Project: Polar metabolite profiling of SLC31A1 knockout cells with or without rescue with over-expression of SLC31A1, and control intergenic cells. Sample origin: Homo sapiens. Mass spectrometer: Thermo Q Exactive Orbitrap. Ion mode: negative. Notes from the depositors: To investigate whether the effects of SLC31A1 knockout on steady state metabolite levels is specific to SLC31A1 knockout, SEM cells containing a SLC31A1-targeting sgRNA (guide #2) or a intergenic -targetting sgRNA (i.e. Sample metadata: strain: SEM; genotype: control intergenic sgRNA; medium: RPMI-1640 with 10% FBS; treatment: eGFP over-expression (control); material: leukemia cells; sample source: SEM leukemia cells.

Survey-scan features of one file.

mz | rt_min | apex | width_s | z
338.989 | 12.31 | 1.3e6 | 11 | 1
272.884 | 12.31 | 1.0e6 | 7 | -
481.978 | 12.32 | 3.2e6 | 3 | -
293.997 | 12.32 | 2.1e6 | 5 | -
450.949 | 12.32 | 8.6e5 | 9 | 1
345.927 | 12.32 | 8.2e5 | 10 | 1
273.942 | 12.32 | 6.6e5 | 5 | -
426.938 | 12.38 | 2.2e6 | 10 | -
371.975 | 12.38 | 2.1e6 | 5 | -
351.038 | 12.38 | 1.0e6 | 5 | -
297.912 | 12.39 | 3.3e6 | 5 | -
293.997 | 12.39 | 1.7e6 | 5 | -
138.020 | 12.40 | 4.2e6 | 6 | 1
172.958 | 12.40 | 3.1e6 | 11 | -
116.929 | 12.40 | 2.3e6 | 20 | -
135.030 | 12.40 | 1.9e6 | 8 | -
200.998 | 12.40 | 1.7e6 | 23 | -
313.004 | 12.40 | 1.5e6 | 10 | 1
136.040 | 12.40 | 1.5e6 | 8 | -
122.025 | 12.40 | 1.4e6 | 24 | -
251.470 | 12.40 | 1.4e6 | 11 | 2
161.036 | 12.40 | 1.4e6 | 24 | -
105.019 | 12.40 | 1.4e6 | 8 | -
177.004 | 12.40 | 1.2e6 | 5 | -
210.972 | 12.40 | 1.2e6 | 7 | -
154.947 | 12.40 | 1.2e6 | 7 | -
166.015 | 12.40 | 1.1e6 | 11 | -
134.047 | 12.40 | 9.0e5 | 13 | -
87.009 | 12.40 | 8.7e5 | 5 | -
143.916 | 12.40 | 8.4e5 | 7 | -
245.039 | 12.40 | 8.1e5 | 10 | -
154.014 | 12.40 | 8.0e5 | 8 | -
186.005 | 12.40 | 7.6e5 | 5 | -
205.035 | 12.40 | 6.8e5 | 10 | -
209.003 | 12.40 | 6.7e5 | 23 | -
232.925 | 12.40 | 6.1e5 | 5 | -
198.954 | 12.40 | 6.0e5 | 24 | -
282.994 | 12.42 | 3.9e6 | 10 | -
503.946 | 12.42 | 9.7e5 | 12 | 1
169.992 | 12.43 | 3.2e6 | 13 | 1
207.015 | 12.43 | 2.4e6 | 7 | -
310.989 | 12.43 | 2.1e6 | 9 | 1
116.983 | 12.43 | 2.0e6 | 8 | -
193.008 | 12.43 | 1.8e6 | 11 | -
163.025 | 12.43 | 1.6e6 | 8 | -
249.025 | 12.43 | 1.3e6 | 9 | 1
388.967 | 12.43 | 1.2e6 | 11 | 1
179.056 | 12.43 | 1.1e6 | 13 | -
168.984 | 12.43 | 1.1e6 | 11 | -
197.977 | 12.43 | 9.4e5 | 15 | -
257.982 | 12.43 | 8.5e5 | 5 | -
169.008 | 12.43 | 8.4e5 | 13 | 1
255.233 | 12.43 | 7.9e5 | 9 | -
197.979 | 12.43 | 7.1e5 | 13 | -
153.990 | 12.43 | 5.7e5 | 7 | -
272.884 | 12.50 | 2.9e6 | 7 | -
362.994 | 12.50 | 1.6e6 | 10 | -
337.042 | 12.50 | 1.1e6 | 6 | -
138.020 | 12.51 | 3.0e6 | 7 | -
215.020 | 12.51 | 6.4e5 | 18 | -
106.041 | 12.57 | 5.7e5 | 21 | -
306.986 | 12.59 | 4.6e6 | 3 | 1
426.938 | 12.59 | 4.2e6 | 3 | 1
275.013 | 12.59 | 3.5e6 | 3 | 1
282.994 | 12.59 | 2.8e6 | 3 | -
494.891 | 12.59 | 2.1e6 | 4 | 1
362.994 | 12.59 | 2.1e6 | 3 | 1
372.971 | 12.59 | 1.7e6 | 3 | -
294.994 | 12.59 | 1.6e6 | 3 | -
288.950 | 12.59 | 1.6e6 | 3 | -
337.042 | 12.59 | 1.5e6 | 3 | 1
273.883 | 12.59 | 1.0e6 | 3 | -
790.939 | 12.59 | 1.0e6 | 7 | -
313.004 | 12.59 | 9.5e5 | 3 | -
310.989 | 12.59 | 8.8e5 | 3 | -
360.971 | 12.59 | 8.0e5 | 3 | -
458.905 | 12.59 | 7.7e5 | 3 | 1
281.997 | 12.59 | 7.2e5 | 3 | -
350.861 | 12.59 | 6.7e5 | 4 | -
306.986 | 12.67 | 4.3e6 | 3 | 1
138.020 | 12.67 | 4.1e6 | 16 | -
116.983 | 12.67 | 4.1e6 | 5 | -
282.994 | 12.67 | 2.5e6 | 3 | 1
195.906 | 12.67 | 2.5e6 | 10 | -
426.938 | 12.67 | 2.4e6 | 3 | -
125.007 | 12.67 | 2.0e6 | 6 | -
494.891 | 12.67 | 1.9e6 | 4 | -
458.903 | 12.67 | 1.8e6 | 3 | 1
273.883 | 12.67 | 1.3e6 | 3 | -
294.994 | 12.67 | 1.3e6 | 3 | -
372.971 | 12.67 | 1.3e6 | 4 | -
288.950 | 12.67 | 1.2e6 | 4 | -
166.015 | 12.67 | 1.2e6 | 6 | -
105.019 | 12.67 | 1.1e6 | 5 | -
154.996 | 12.67 | 1.0e6 | 6 | -
350.861 | 12.67 | 9.6e5 | 4 | 1
313.004 | 12.67 | 9.4e5 | 6 | -
173.009 | 12.67 | 8.5e5 | 6 | -
293.176 | 12.67 | 8.2e5 | 3 | 1
257.982 | 12.67 | 8.0e5 | 3 | 1
